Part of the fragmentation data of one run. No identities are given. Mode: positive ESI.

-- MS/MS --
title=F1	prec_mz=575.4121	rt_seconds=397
# mass,rel_int
573.3911,10
547.2220,5
475.2759,6
360.1861,6
340.2296,6
316.1941,4
315.2053,5
307.1269,4
301.2080,9
300.2004,38
299.1982,100
286.7305,4
283.2161,5
279.1411,4
275.1452,5
224.9262,4
178.9902,5
175.0630,6
165.0917,5
164.1239,4
141.8640,4
139.1157,5

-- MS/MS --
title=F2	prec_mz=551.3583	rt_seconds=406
# mass,rel_int
551.3548,100
549.6780,2
511.4722,1
510.0418,2
465.2409,3
350.8914,1
331.1765,2
301.0496,1
299.2097,1
287.1518,1
271.1532,1
257.1240,1
246.1157,1
244.1369,1
243.1277,1
237.1409,1
221.1097,1
188.0652,2
187.0920,1
182.1244,2
176.0387,2
140.0797,2

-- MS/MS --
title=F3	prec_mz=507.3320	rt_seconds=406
# mass,rel_int
507.3290,100
504.3179,3
465.0521,3
434.8282,3
423.1908,3
422.2252,4
421.2189,6
404.1459,3
381.1898,6
364.8201,2
327.0315,3
259.1321,3
257.1463,4
247.1096,3
233.1945,3
232.9605,2
229.0793,3
214.1104,3
209.0672,3
161.0934,3
158.9659,3
142.0749,4

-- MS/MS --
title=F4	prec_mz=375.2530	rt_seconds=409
# mass,rel_int
375.2484,100
373.1702,7
372.2096,8
354.1900,7
329.1190,6
321.0378,7
310.1620,8
299.1982,7
295.0641,6
276.9077,8
274.8086,8
258.0665,11
210.0672,9
201.0940,9
190.9559,9
186.1161,7
177.1099,7
101.0032,6
99.0343,7

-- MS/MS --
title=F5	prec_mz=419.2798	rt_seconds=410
# mass,rel_int
419.2769,100
396.8493,2
353.9166,2
341.2122,1
333.1664,2
332.8232,2
330.0404,2
309.1044,2
303.9125,2
297.1465,2
293.1342,4
279.0082,1
277.0667,2
249.8676,2
247.1303,1
198.0813,1
185.0181,1
166.1290,2
163.1132,2
160.0821,2
127.0058,1
124.9929,1

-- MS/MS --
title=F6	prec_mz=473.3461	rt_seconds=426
# mass,rel_int
473.3450,100
443.2065,8
407.0844,8
380.1501,8
357.2155,8
320.1469,8
313.2402,9
302.8863,7
282.3192,8
271.1584,10
269.9602,7
269.1531,7
263.1301,9
261.0807,7
231.1295,13
217.1325,10
216.0926,9
215.1428,7
203.1442,10
176.0863,12
163.1106,7
159.0840,8

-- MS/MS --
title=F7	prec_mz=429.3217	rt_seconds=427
# mass,rel_int
429.3188,100
427.3105,9
427.0115,7
409.2235,7
378.9984,10
351.1661,7
340.1638,8
333.1609,7
328.0619,7
294.1178,11
253.1344,8
226.9574,9
211.0578,9
207.0978,9
205.8109,9
203.1839,10
185.0262,8
169.1036,10
165.1308,9
145.1039,9
121.0635,9
105.0696,9

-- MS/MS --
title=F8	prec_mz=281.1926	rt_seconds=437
# mass,rel_int
281.1923,100
279.2293,4
279.1888,14
279.0947,4
277.0734,5
257.0444,5
249.1131,5
233.0853,5
225.1144,7
224.1330,5
219.1757,4
212.0276,5
209.0757,4
199.1444,4
195.0732,6
179.0355,5
173.1329,5
159.1116,4
135.0818,5
133.1044,5
119.0832,5
109.1001,4

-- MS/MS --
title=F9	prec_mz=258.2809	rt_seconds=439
# mass,rel_int
258.2795,100
256.2980,6
256.2592,5
233.2158,5
227.1404,7
219.1018,6
212.9355,8
207.1120,5
207.0917,6
201.1575,5
200.1567,5
178.9475,6
176.8371,5
175.1051,6
159.1140,5
145.1230,5
143.9744,5
143.0993,8
139.0499,7
138.1080,7
123.1262,6
118.0818,6

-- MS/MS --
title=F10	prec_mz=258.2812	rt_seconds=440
# mass,rel_int
258.2784,100
235.1287,7
207.1782,7
198.1402,6
191.1761,6
189.1730,7
189.1263,5
188.9836,10
183.1198,6
177.1259,7
171.1197,6
164.1316,8
162.0702,6
161.1416,6
156.1456,5
149.0966,6
144.0032,5
142.0798,11
133.1030,10
131.0868,7
119.0376,8
111.1176,8

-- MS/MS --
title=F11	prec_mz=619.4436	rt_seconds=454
# mass,rel_int
619.4385,100
617.3971,9
617.3344,12
616.3107,9
601.3912,8
554.9829,10
507.3265,9
458.2147,10
449.2228,8
449.1554,9
438.0802,9
424.8921,10
353.1906,11
315.0853,9
301.1362,9
247.1224,8
227.0206,11
219.1816,8
165.1275,8
159.1493,10
155.0655,10
140.9835,8

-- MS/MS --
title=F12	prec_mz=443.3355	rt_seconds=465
# mass,rel_int
443.3334,100
441.4608,7
441.2857,19
423.8259,7
421.7183,10
406.2217,8
403.1784,8
393.6559,8
367.2535,7
362.1564,7
343.0786,11
335.2094,6
311.2847,8
289.0167,6
288.9260,7
285.1419,7
215.1486,7
163.1131,8
153.0890,6
145.1015,8
137.1297,8
121.1094,6

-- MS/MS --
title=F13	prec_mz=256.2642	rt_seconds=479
# mass,rel_int
256.2636,100
241.1893,5
232.0230,5
226.9547,5
224.1301,5
216.1015,5
213.0025,4
202.0932,5
201.1611,5
199.1080,4
183.0498,5
177.1639,7
177.1314,5
175.1489,9
161.1311,6
159.1167,8
151.1181,5
143.0899,5
135.1189,4
135.0874,4
133.0989,8
119.0853,5

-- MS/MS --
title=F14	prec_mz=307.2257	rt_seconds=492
# mass,rel_int
307.2235,100
305.2391,7
305.2072,6
305.1608,10
288.9015,6
265.0997,5
259.2154,5
239.1804,7
228.2336,5
163.1105,7
151.1081,6
123.1196,7
123.0777,6
106.9528,7

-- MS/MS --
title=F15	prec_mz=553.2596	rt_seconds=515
# mass,rel_int
553.2546,100
551.2847,4
551.2473,5
550.7848,4
537.0131,4
527.9974,3
524.3268,4
509.1120,3
487.6919,3
462.8488,3
417.9705,3
351.1623,4
350.8789,4
331.1477,4
328.1447,3
315.1276,4
289.1757,3
265.1777,3
258.1880,3
169.1000,4
158.9685,3
133.1089,5

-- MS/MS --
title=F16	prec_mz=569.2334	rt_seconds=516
# mass,rel_int
569.2312,100
551.5325,5
551.2567,4
505.3423,4
499.1468,4
454.2270,4
392.1805,4
363.2368,4
314.1990,4
288.9234,4
273.0396,3
256.2599,4
247.9176,4
243.0437,3
226.9464,7
220.9294,4
216.9155,3
188.1526,4
181.1187,5
158.9614,3
155.0308,3
105.0696,4

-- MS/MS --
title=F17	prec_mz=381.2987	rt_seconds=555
# mass,rel_int
381.2976,100
379.2509,4
378.7892,4
362.2626,6
357.2343,4
338.3505,4
337.2567,5
332.8268,4
331.2165,6
329.1551,5
323.2097,5
314.1779,4
304.2665,4
267.1747,4
249.2293,4
247.0628,5
243.9405,6
147.9467,4
145.9394,4
137.0948,4
109.1015,6
49.9359,5

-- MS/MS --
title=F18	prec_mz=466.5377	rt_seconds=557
# mass,rel_int
466.5346,100
447.3097,7
424.2437,9
399.3193,7
379.1690,6
356.1856,7
340.2130,7
280.2896,8
251.1813,7
243.1120,12
242.2886,7
239.0667,7
229.1699,7
225.1711,7
222.1499,7
218.1632,7
167.0513,7
146.1054,6

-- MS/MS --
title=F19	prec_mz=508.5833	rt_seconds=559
# mass,rel_int
508.5825,100
496.0833,7
474.3479,6
466.2466,9
465.2480,20
424.8919,8
418.2269,6
414.9486,7
404.2342,8
387.2847,6
381.2951,16
356.9258,8
293.1492,7
285.1386,6
277.1495,6
263.1301,7
256.3173,7
256.0370,6
227.2245,6
226.9491,6
202.0959,8
196.9680,7

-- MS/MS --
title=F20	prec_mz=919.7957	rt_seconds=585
# mass,rel_int
840.7738,32
822.8414,29
789.9794,95
784.6325,32
624.8382,41
583.8613,31
562.8687,33
531.5108,45
498.8931,28
430.9199,32
430.2460,34
389.8661,29
372.1710,34
362.9181,28
301.9136,33
288.9218,29
249.9241,28
242.9443,28
226.9534,100
167.0589,34
109.0647,32
102.9424,32

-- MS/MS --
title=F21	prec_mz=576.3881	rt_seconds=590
# mass,rel_int
576.3818,100
574.4507,7
574.4089,6
573.3962,13
565.3882,15
561.4533,8
559.1260,6
540.3345,7
528.8621,8
447.9033,6
442.9089,9
434.8451,6
331.1695,6
319.1114,6
306.8911,9
274.8581,7
271.1936,6
266.0633,9
228.9650,9
226.9488,6
220.9353,7
133.0882,8

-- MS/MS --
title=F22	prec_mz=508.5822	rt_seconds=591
# mass,rel_int
508.5785,100
506.5323,5
505.4229,8
471.0963,7
442.8545,14
427.8880,10
406.2054,8
374.8830,8
306.8794,7
283.2596,9
277.0733,8
257.2678,7
242.2748,7
234.1561,10
226.9518,8
209.0472,11
179.1047,8
158.9635,9

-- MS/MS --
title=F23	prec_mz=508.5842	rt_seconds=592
# mass,rel_int
508.5774,100
506.5247,6
506.4251,5
472.7621,6
465.2540,6
440.1441,5
439.1592,9
414.7730,5
323.1091,5
306.8965,6
288.8472,5
284.2920,5
280.1793,5
273.9972,5
243.1272,6
234.1314,5
230.2434,5
226.9813,5
226.9555,8
183.1195,6
158.9659,5
123.1350,6

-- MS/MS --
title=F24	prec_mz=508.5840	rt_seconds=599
# mass,rel_int
508.5819,100
490.3588,5
472.2734,4
468.3499,4
468.2465,4
446.7958,5
397.2325,5
377.2101,5
373.8468,4
329.2451,4
321.0518,5
318.7912,4
306.8969,5
278.1741,4
270.3174,4
260.8844,4
226.9484,5
213.1591,5
199.0922,4
196.1226,5
188.1034,6
166.0907,6

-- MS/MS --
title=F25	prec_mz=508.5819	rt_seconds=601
# mass,rel_int
508.5800,100
506.5372,8
491.5186,7
465.3740,7
453.8026,8
442.8776,10
379.2539,9
366.2585,8
364.2348,7
301.2222,9
270.3148,6
270.2708,9
263.1266,8
257.3123,10
253.0994,9
188.1034,11

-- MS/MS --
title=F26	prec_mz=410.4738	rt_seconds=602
# mass,rel_int
410.4706,100
355.3557,10
343.1412,8
342.3195,9
298.3123,10
278.1875,9
223.1476,9
188.0871,10
187.2200,8

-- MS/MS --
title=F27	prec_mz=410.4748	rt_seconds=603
# mass,rel_int
410.4702,100
408.3579,3
388.8369,4
379.2264,4
371.1615,3
342.2462,3
336.3286,4
328.2057,3
324.3267,5
300.1626,4
286.2990,4
252.8746,3
215.9871,3
161.0832,5
158.9633,4
144.9983,4
144.9360,3
140.9597,4

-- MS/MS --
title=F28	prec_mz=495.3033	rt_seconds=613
# mass,rel_int
495.3001,100
493.5553,1
492.5548,1
471.8108,1
459.3014,1
426.7399,1
419.3182,1
416.7992,1
382.1198,1
381.3113,1
375.4109,1
362.9345,2
354.3695,1
352.3417,1
344.3552,1
333.8440,1
294.9383,1
288.9223,1
255.0505,1
254.0090,1
242.2901,1
226.9500,8

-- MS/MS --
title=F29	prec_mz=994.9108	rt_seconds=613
# mass,rel_int
994.9119,7
990.4648,4
904.7599,3
851.8162,3
821.4831,3
570.3859,4
526.5803,3
525.6050,3
524.6116,13
523.5983,57
522.9946,3
522.5955,100
441.1470,4
430.9063,3
379.9170,3
362.9248,8
336.9313,3
334.9323,3
294.9409,4
252.8778,4
226.9510,8
203.0646,3

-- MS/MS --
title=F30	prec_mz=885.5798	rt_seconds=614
# mass,rel_int
839.0490,11
757.5959,11
542.7982,10
536.3396,10
498.8946,10
497.3711,10
497.3181,13
496.3015,32
495.2982,100
494.5546,13
439.3429,10
430.9213,15
429.2145,10
414.2652,22
413.2640,32
412.4846,10
411.4724,24
410.4703,68
385.2152,9
236.9264,10
227.9480,9
226.9501,24

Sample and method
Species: Cyanobacteria
Mass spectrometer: maXis
Preparation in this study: Cyanobacterial extracts fractionated in 96-well plates, analyzed by LC-ESI-qToF MS/MS on a maXis instrument.
Method: LC-ESI-qToF MS/MS, maXis
Title: Cyanobacteria
MassIVE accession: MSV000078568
